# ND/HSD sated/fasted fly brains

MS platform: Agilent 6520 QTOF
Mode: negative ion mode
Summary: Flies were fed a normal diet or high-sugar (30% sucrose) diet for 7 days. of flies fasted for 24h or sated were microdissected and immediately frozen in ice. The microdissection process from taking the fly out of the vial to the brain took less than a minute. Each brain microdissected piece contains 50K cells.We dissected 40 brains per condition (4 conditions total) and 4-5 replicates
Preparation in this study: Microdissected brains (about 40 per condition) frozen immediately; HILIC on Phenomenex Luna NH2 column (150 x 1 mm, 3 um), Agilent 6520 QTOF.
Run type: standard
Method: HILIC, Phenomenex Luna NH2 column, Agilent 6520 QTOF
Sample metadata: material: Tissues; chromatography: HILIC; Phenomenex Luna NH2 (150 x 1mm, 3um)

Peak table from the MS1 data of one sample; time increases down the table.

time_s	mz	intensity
552	204.914	8.2e2
553	173.077	5.5e2
553	265.150	5.3e2
554	186.973	8.9e2
554	214.912	8.8e2
554	209.069	6.6e2
554	281.246	5.8e2
555	212.914	7.2e2
555	330.981	6.6e2
555	130.991	5.7e2
558	121.029	1.2e3
558	310.896	1.2e3
559	254.958	1.2e3
559	364.891	8.2e2
560	174.056	7.6e2
562	339.033	5.8e2
562	241.216	5.8e2
563	230.916	7.8e2
564	354.855	7.2e2
564	325.024	6.8e2
564	256.237	6.7e2
565	285.043	9.0e2
565	220.887	5.7e2
565	294.893	5.3e2
566	358.876	6.1e2
567	150.938	6.8e2
567	216.919	6.2e2
568	193.056	1.3e3
568	388.815	6.8e2
568	294.889	6.5e2
571	310.900	1.1e3
571	177.036	1.1e3
572	212.917	5.9e2
573	152.934	1.1e3
573	212.075	5.5e2
574	968.003	1.4e3
574	1031.980	1.1e3
574	794.010	9.2e2
574	706.995	6.3e2
574	119.136	5.8e2
